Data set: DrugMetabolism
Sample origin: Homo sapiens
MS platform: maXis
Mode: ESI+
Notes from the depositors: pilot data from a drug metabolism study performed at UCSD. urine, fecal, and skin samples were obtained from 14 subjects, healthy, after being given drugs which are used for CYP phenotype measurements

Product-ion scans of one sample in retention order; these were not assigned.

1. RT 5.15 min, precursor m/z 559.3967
strong [50-100%]: 559.396. medium [10-50%]: 557.381, 557.326, 279.047, 251.195. weak [0-10%]: 544.392, 543.412, 541.495, 515.236, 431.334, 391.285, 381.167, 369.286, 345.990, 281.238, 277.209, 250.184, 231.138, 205.167, 179.146, 137.096, 97.101.

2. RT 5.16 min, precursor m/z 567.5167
strong [50-100%]: 567.515. medium [10-50%]: 565.560, 565.308, 553.487, 549.383, 548.394, 524.297, 523.302, 463.299, 401.132, 314.303, 310.318, 300.311, 282.280, 199.008, 178.053, 140.995, 121.029, 83.086. weak [0-10%]: 343.213, 327.338, 129.092.

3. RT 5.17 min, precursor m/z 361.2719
strong [50-100%]: 361.268. weak [0-10%]: 359.280, 330.155, 302.112, 133.097, 122.027.

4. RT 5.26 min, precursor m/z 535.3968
strong [50-100%]: 535.396, 533.379, 339.250. medium [10-50%]: 340.252. weak [0-10%]: 532.367, 519.399, 503.410, 501.393, 483.380, 375.331, 371.274, 347.295, 337.232, 333.279, 312.245, 294.245, 253.143, 252.168, 223.170, 199.150, 179.146, 135.080.

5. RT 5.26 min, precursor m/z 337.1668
strong [50-100%]: 337.166. medium [10-50%]: 335.156, 255.072, 241.057, 233.079, 227.062, 226.047, 225.040, 213.011, 211.030, 208.057, 203.017, 201.023, 199.029, 191.037, 189.005, 185.011, 170.988, 165.021, 152.994, 151.008. weak [0-10%]: 161.012.

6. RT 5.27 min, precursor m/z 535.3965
strong [50-100%]: 535.397, 339.251. medium [10-50%]: 533.381. weak [0-10%]: 532.368, 521.426, 518.403, 515.374, 503.421, 501.394, 405.374, 340.259, 337.232, 313.258, 309.208, 279.230, 275.165, 255.154, 253.145, 249.191, 219.137, 141.125, 85.103.

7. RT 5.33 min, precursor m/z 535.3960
strong [50-100%]: 535.398, 339.250. medium [10-50%]: 533.381, 503.407, 485.395, 340.250. weak [0-10%]: 521.359, 517.395, 500.402, 454.387, 391.354, 379.289, 343.262, 312.217, 283.188, 265.213, 249.264, 223.166, 221.151, 180.102, 129.076, 109.101.

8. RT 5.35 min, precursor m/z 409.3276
strong [50-100%]: 409.328. weak [0-10%]: 407.331, 407.161, 393.291, 390.337, 389.332, 375.314, 361.309, 355.304, 327.275, 313.296, 279.268, 278.349, 246.032, 217.188, 210.155, 205.163, 203.188, 171.099, 161.133, 126.870, 123.040.

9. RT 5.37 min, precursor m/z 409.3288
strong [50-100%]: 409.330. medium [10-50%]: 407.374. weak [0-10%]: 407.325, 392.725, 376.348, 373.363, 373.233, 371.194, 357.292, 349.240, 347.286, 317.260, 277.215, 263.201, 231.205, 205.125, 203.183, 193.153, 165.169, 163.149, 98.104, 90.975.

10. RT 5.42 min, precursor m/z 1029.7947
strong [50-100%]: 561.413. medium [10-50%]: 563.424, 562.416, 491.374. weak [0-10%]: 584.397, 583.394, 565.388, 564.427, 560.401, 559.398, 492.375, 489.356.

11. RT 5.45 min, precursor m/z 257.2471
strong [50-100%]: 257.250. medium [10-50%]: 187.153, 174.158, 163.146, 125.095, 103.073, 101.065. weak [0-10%]: 237.227, 230.216, 215.207, 159.136, 139.110, 131.108, 124.944, 123.115, 115.077, 109.100, 99.945, 97.063, 95.083, 89.062, 85.100.

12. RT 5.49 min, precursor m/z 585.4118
strong [50-100%]: 585.411, 361.232. medium [10-50%]: 583.398, 362.232. weak [0-10%]: 582.448, 582.378, 571.440, 567.396, 565.449, 565.383, 563.717, 553.290, 505.283, 469.321, 417.338, 363.240, 339.255, 319.207, 306.194, 275.205.

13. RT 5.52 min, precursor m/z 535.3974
strong [50-100%]: 535.398, 255.158. medium [10-50%]: 533.448, 533.378, 533.316, 423.344, 405.294, 295.222, 277.216, 256.159, 223.168. weak [0-10%]: 515.449, 455.269, 450.210, 385.315, 339.251, 317.205, 258.067, 215.029, 147.112, 117.052, 93.069.

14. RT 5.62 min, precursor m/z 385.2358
strong [50-100%]: 385.235. medium [10-50%]: 226.158. weak [0-10%]: 383.339, 369.251, 343.843, 339.267, 338.338, 324.320, 311.152, 287.079, 249.166, 237.227, 226.224, 186.998, 170.151, 135.115, 111.020.

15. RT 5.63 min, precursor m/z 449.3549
strong [50-100%]: 449.360. medium [10-50%]: 447.346, 431.349, 415.353, 414.353, 413.343, 403.354, 279.239. weak [0-10%]: 447.275, 434.334, 433.353, 405.371, 367.301, 351.251, 331.262, 317.233, 289.250, 279.216, 273.252, 189.159, 161.133, 135.120.

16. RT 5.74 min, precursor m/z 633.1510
strong [50-100%]: 633.152. weak [0-10%]: 631.442, 631.391, 615.456, 505.116, 465.390, 447.116, 446.136, 445.206, 373.098, 371.101, 359.069, 358.066, 357.070, 356.067, 355.180, 355.074, 299.264, 283.054, 227.055, 223.054, 167.057.

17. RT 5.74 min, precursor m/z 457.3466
strong [50-100%]: 457.347. medium [10-50%]: 455.329, 299.266, 298.251, 172.081, 93.074. weak [0-10%]: 455.271, 440.329, 395.237, 375.342, 368.802, 287.234, 257.263, 255.229, 255.211, 223.115, 218.081, 213.033, 151.099, 147.083, 132.097, 86.097.

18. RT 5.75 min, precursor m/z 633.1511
strong [50-100%]: 633.151. medium [10-50%]: 631.456, 630.438, 615.462, 355.079, 301.062. weak [0-10%]: 631.539, 617.474, 616.464, 521.411, 473.297, 373.097, 371.103, 357.060, 352.152, 337.238, 329.236, 310.245, 272.135, 224.067, 183.141, 167.008.

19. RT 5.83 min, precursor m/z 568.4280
strong [50-100%]: 568.430. medium [10-50%]: 566.413, 477.370, 476.363, 338.264, 197.132, 145.100. weak [0-10%]: 430.321, 339.262, 299.256, 237.167, 201.165, 186.139, 185.130, 175.146, 173.132, 157.099, 133.104, 131.084, 123.080, 121.101, 119.085.

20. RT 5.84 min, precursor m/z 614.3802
strong [50-100%]: 337.236. medium [10-50%]: 611.437, 366.138, 339.247, 338.238, 321.278, 265.271, 264.268, 204.086, 186.078, 168.063, 138.057, 135.118. weak [0-10%]: 612.430, 577.482, 575.478, 520.507, 502.507, 357.262, 340.261, 319.226, 299.260.

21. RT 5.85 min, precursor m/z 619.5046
strong [50-100%]: 617.475. medium [10-50%]: 540.006, 339.250, 337.235. weak [0-10%]: 616.460, 558.017, 477.981, 475.995, 455.988, 413.979, 340.257, 338.237, 331.957.

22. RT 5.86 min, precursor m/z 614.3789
strong [50-100%]: 337.233. medium [10-50%]: 612.411, 611.426, 520.503, 502.505, 490.499, 339.249, 338.237, 335.222, 265.273, 264.270, 263.233, 204.083, 186.079, 181.084, 168.068, 138.053. weak [0-10%]: 595.474, 559.466, 295.223, 237.165, 181.162.

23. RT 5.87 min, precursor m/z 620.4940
strong [50-100%]: 617.473. medium [10-50%]: 620.495, 618.478, 540.007, 339.250, 337.234. weak [0-10%]: 617.394, 558.014, 478.987, 477.987, 475.995, 457.985, 413.968, 393.968, 373.972, 349.964, 340.255, 338.230, 290.930, 274.932.

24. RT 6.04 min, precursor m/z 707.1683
strong [50-100%]: 707.170. medium [10-50%]: 355.069. weak [0-10%]: 705.508, 669.465, 619.487, 566.075, 539.259, 498.240, 447.109, 446.117, 445.126, 373.111, 371.104, 357.070, 355.142, 299.079, 297.083, 203.049, 203.021, 133.099, 101.091, 82.945.

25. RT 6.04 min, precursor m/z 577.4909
strong [50-100%]: 575.467, 559.471, 541.470. medium [10-50%]: 577.485, 575.408, 574.452, 561.490, 560.472, 557.457, 542.468, 523.451, 513.459, 457.366, 443.386, 435.372, 391.367, 321.279, 307.259, 297.236, 279.237, 263.235, 175.149.

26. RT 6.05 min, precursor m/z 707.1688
strong [50-100%]: 707.170. weak [0-10%]: 705.518, 675.405, 481.250, 448.113, 447.123, 445.123, 432.076, 431.089, 373.095, 372.107, 371.110, 371.073, 358.066, 357.069, 355.071, 341.009, 298.077, 225.047, 222.994, 209.028, 82.945.

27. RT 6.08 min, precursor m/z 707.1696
strong [50-100%]: 707.173. medium [10-50%]: 355.073, 299.066, 223.066. weak [0-10%]: 703.532, 685.521, 673.398, 664.471, 645.432, 601.272, 581.449, 580.455, 543.187, 373.095, 361.244, 359.031, 357.063, 348.242, 299.156, 279.088, 267.172, 224.060.

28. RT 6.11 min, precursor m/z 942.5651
strong [50-100%]: 885.616, 884.596. medium [10-50%]: 942.557, 940.608, 926.508, 886.613, 871.487, 763.378, 520.506, 389.979, 265.265. weak [0-10%]: 939.233, 907.913, 888.620, 812.912, 786.301, 740.552, 730.480, 433.359, 373.166, 316.995, 229.122.

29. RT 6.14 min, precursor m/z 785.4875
strong [50-100%]: 619.489, 327.199. medium [10-50%]: 785.479, 782.877, 781.454, 767.453, 751.416, 749.264, 745.339, 743.356, 661.865, 621.443, 620.495, 617.475, 613.453, 559.516, 485.369, 345.223, 329.203, 328.202, 299.196, 243.143.

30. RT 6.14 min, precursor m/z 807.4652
strong [50-100%]: 807.464. medium [10-50%]: 804.587, 804.539, 794.509, 772.468, 735.370, 641.477, 635.384, 626.542, 601.425, 522.159, 455.742, 417.770, 313.218, 303.938, 279.176, 247.166, 160.115, 145.074. weak [0-10%]: 454.244, 445.369, 441.294.

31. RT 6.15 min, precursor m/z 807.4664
strong [50-100%]: 807.461. medium [10-50%]: 787.477, 764.369, 666.881, 636.386, 630.542, 530.132, 525.228, 436.047, 132.980. weak [0-10%]: 639.538, 638.448, 618.514, 607.327, 583.291, 563.391, 509.787, 385.182, 369.356, 247.003, 223.129, 135.000.

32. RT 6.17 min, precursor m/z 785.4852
strong [50-100%]: 219.174. medium [10-50%]: 620.494, 619.488, 617.485, 503.229, 424.265, 329.198, 327.197, 301.222, 299.203, 265.250. weak [0-10%]: 782.434, 781.446, 768.471, 767.491, 644.363, 622.454, 470.205, 421.207, 341.199, 271.136, 198.868.

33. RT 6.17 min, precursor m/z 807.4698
strong [50-100%]: 807.470. medium [10-50%]: 641.468, 555.776. weak [0-10%]: 805.171, 804.430, 789.517, 766.151, 725.375, 685.251, 649.519, 644.449, 643.508, 530.878, 517.153, 448.754, 434.228, 370.174, 363.242, 294.791, 209.135, 197.065, 99.121.

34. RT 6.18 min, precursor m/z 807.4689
strong [50-100%]: 807.468. medium [10-50%]: 805.504, 805.374, 804.532, 637.431, 323.991. weak [0-10%]: 770.371, 770.306, 760.202, 735.434, 726.357, 725.344, 680.473, 615.359, 474.748, 443.137, 414.310, 361.237, 341.203, 310.966, 220.190, 148.950.

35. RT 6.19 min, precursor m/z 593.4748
strong [50-100%]: 593.472, 591.457. medium [10-50%]: 337.236. weak [0-10%]: 591.396, 576.488, 574.465, 573.494, 533.499, 529.331, 461.360, 340.257, 339.249, 327.333, 319.226, 311.310, 310.310, 309.333, 301.213, 299.253, 281.232, 279.234, 225.267.

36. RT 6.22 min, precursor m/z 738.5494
strong [50-100%]: 738.550. weak [0-10%]: 736.518, 735.994, 712.177, 700.336, 626.431, 625.474, 625.418, 597.491, 591.395, 574.449, 569.429, 543.979, 503.412, 498.383, 447.112, 339.141, 326.221, 250.950, 216.957, 203.016, 197.012.

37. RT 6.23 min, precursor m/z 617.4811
strong [50-100%]: 617.475. medium [10-50%]: 615.578, 615.488, 615.452, 615.392, 558.017, 540.005, 393.971, 339.253, 337.233, 337.173, 267.946. weak [0-10%]: 477.987, 475.996, 416.000, 352.952, 339.160, 335.149, 320.230, 319.223, 279.234, 269.932.

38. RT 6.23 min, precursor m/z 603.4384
strong [50-100%]: 603.434, 601.481. medium [10-50%]: 601.415, 601.291, 600.458, 589.506, 324.295, 324.197, 92.981. weak [0-10%]: 600.534, 528.482, 428.353, 420.791, 381.783, 322.299, 309.143, 305.136, 302.271, 267.147, 210.136, 173.053, 140.068.

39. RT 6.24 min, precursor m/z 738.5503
strong [50-100%]: 738.550. weak [0-10%]: 736.462, 736.334, 735.487, 666.407, 655.457, 629.337, 621.459, 601.543, 598.508, 598.428, 587.913, 585.067, 579.329, 569.444, 515.461, 462.094, 454.288, 437.076, 405.858, 289.162, 99.080.

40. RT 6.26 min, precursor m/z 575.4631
strong [50-100%]: 575.466. medium [10-50%]: 573.486, 573.449. weak [0-10%]: 573.381, 572.474, 561.477, 559.474, 541.462, 486.717, 431.390, 413.335, 282.247, 279.236, 266.220, 247.890, 237.223, 235.241, 183.139, 180.183, 146.107, 137.136, 85.027.

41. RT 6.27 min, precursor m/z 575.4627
strong [50-100%]: 575.466. medium [10-50%]: 513.467. weak [0-10%]: 573.518, 573.452, 573.388, 572.022, 559.480, 559.393, 557.455, 543.461, 541.461, 531.465, 523.448, 434.007, 405.376, 325.287, 301.219, 289.212, 161.133, 143.084, 126.138, 96.090.

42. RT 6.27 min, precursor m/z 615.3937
strong [50-100%]: 613.463, 339.253, 337.167, 317.204, 168.112. medium [10-50%]: 613.376, 565.324, 551.272, 533.491, 415.118, 337.132, 321.243, 296.171, 288.846, 287.946, 259.088, 245.935, 225.186, 225.042, 198.857, 165.926, 163.150.

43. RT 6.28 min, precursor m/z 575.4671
strong [50-100%]: 575.461. medium [10-50%]: 541.471. weak [0-10%]: 573.512, 573.474, 573.386, 572.394, 561.495, 559.481, 543.487, 532.475, 532.334, 405.388, 302.221, 280.240, 279.126, 265.211, 245.173, 211.200, 207.174, 165.164, 145.099, 82.072.

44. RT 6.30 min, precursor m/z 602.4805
strong [50-100%]: 602.479, 599.458. medium [10-50%]: 600.464, 584.508, 567.328, 545.352, 541.141, 535.133, 522.468, 475.454, 324.203, 319.222, 302.019, 299.259, 296.858, 276.819, 263.237, 195.999, 178.998, 162.990, 157.086, 80.951.

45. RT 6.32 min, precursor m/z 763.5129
strong [50-100%]: 101.070. weak [0-10%]: 745.572, 731.330, 717.387, 682.998, 682.847, 677.412, 645.437, 643.358, 624.846, 622.489, 601.472, 591.394, 428.908, 392.056, 386.949, 384.744, 345.227, 273.208, 271.948, 248.175, 102.061.

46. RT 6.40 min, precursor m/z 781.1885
strong [50-100%]: 781.189. medium [10-50%]: 723.552, 722.556, 371.097. weak [0-10%]: 617.480, 447.116, 446.120, 445.122, 429.088, 377.068, 373.099, 372.109, 360.024, 359.039, 356.074, 355.072, 301.057, 300.071, 299.079, 224.070, 223.066, 80.946.

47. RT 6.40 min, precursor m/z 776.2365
strong [50-100%]: 429.086, 371.107, 356.071, 355.068, 299.063, 223.064. medium [10-50%]: 722.557, 505.099, 447.115, 446.113, 445.123, 430.084, 373.100, 372.104, 359.027, 357.080, 341.021, 297.082, 281.050, 267.000, 224.060, 221.086.

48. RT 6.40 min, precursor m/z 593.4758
strong [50-100%]: 593.472. medium [10-50%]: 317.207, 310.312. weak [0-10%]: 591.496, 590.451, 575.495, 552.229, 426.001, 387.801, 384.773, 382.313, 339.254, 328.334, 327.333, 327.219, 311.313, 309.333, 299.299, 279.229, 237.224, 142.128, 81.069.

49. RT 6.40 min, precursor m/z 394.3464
strong [50-100%]: 394.346. medium [10-50%]: 379.318, 372.910, 332.952, 326.877, 323.277, 286.843, 226.070, 193.111, 138.905, 121.064, 110.953, 107.965. weak [0-10%]: 392.397, 261.078, 257.107, 255.981, 223.087, 202.861, 158.968.

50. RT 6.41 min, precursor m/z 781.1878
strong [50-100%]: 781.189. medium [10-50%]: 371.100. weak [0-10%]: 722.551, 504.111, 503.107, 447.117, 446.123, 445.117, 431.090, 375.099, 373.101, 372.099, 361.033, 360.030, 357.068, 356.074, 355.068, 299.064, 297.067, 254.821, 226.045, 223.069.

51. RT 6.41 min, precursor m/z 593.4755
strong [50-100%]: 593.480. medium [10-50%]: 339.250, 310.312. weak [0-10%]: 591.449, 590.479, 590.367, 577.391, 559.511, 556.193, 554.721, 421.334, 420.231, 396.780, 337.235, 327.332, 317.201, 308.291, 300.809, 298.859, 228.999, 221.227, 162.131.

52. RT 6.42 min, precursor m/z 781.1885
strong [50-100%]: 781.186. medium [10-50%]: 371.100, 357.068, 355.072. weak [0-10%]: 723.558, 722.554, 663.458, 448.126, 447.123, 446.122, 445.128, 431.086, 430.091, 375.102, 373.094, 372.103, 359.032, 358.065, 356.074, 299.064, 266.998, 124.086.

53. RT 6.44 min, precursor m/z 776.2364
strong [50-100%]: 371.102. medium [10-50%]: 694.370, 625.415, 571.873, 509.979, 505.111, 504.114, 503.103, 465.297, 445.119, 441.290, 429.089, 383.150, 372.104, 359.029, 356.069, 355.075, 299.061, 283.043, 281.048, 223.066, 184.078.

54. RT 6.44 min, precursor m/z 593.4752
strong [50-100%]: 593.477. medium [10-50%]: 561.485, 339.251, 327.338, 317.202, 311.326, 310.311, 309.325, 279.235. weak [0-10%]: 591.445, 590.554, 533.495, 401.866, 329.146, 307.886, 280.238, 264.238, 256.827, 251.227, 217.195, 115.963, 80.945.

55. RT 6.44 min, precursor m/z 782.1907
strong [50-100%]: 782.183. medium [10-50%]: 780.543, 749.356, 744.365, 638.355, 626.410, 624.390, 601.420, 599.397, 551.331, 521.203, 485.351, 449.348, 429.097, 357.079, 356.063, 271.001, 217.161, 207.033, 189.022, 124.088, 100.112.

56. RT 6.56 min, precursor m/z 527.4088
strong [50-100%]: 527.406. medium [10-50%]: 524.600, 486.958, 485.362, 308.086, 233.923, 80.949. weak [0-10%]: 525.415, 525.366, 525.265, 492.899, 485.300, 430.377, 354.838, 342.774, 269.862, 239.183, 216.921, 207.057, 190.906, 175.060, 109.095.

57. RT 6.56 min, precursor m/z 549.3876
strong [50-100%]: 549.396, 547.470. medium [10-50%]: 547.444, 546.449, 489.483, 445.378, 381.330, 371.817, 335.226, 319.956, 319.304, 304.214, 296.332, 242.841, 190.900, 184.889, 180.088, 178.162, 163.053, 143.077, 131.080, 82.944.

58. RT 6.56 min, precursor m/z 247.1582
strong [50-100%]: 124.087. medium [10-50%]: 206.138, 125.093, 80.945. weak [0-10%]: 217.882, 207.131, 190.092, 189.115, 165.105.

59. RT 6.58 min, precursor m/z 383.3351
strong [50-100%]: 383.329. medium [10-50%]: 247.241. weak [0-10%]: 381.111, 321.315, 283.238, 241.040, 239.055, 216.924, 201.117, 191.904, 161.128, 127.005, 121.095, 81.071.

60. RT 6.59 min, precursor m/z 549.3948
strong [50-100%]: 549.389, 342.770, 80.950. medium [10-50%]: 465.327, 453.322, 446.296, 423.922, 399.049, 380.915, 378.982, 353.260, 273.159, 246.141, 208.899, 201.165, 195.100, 168.907, 165.072, 157.097, 107.087, 95.085, 90.979.
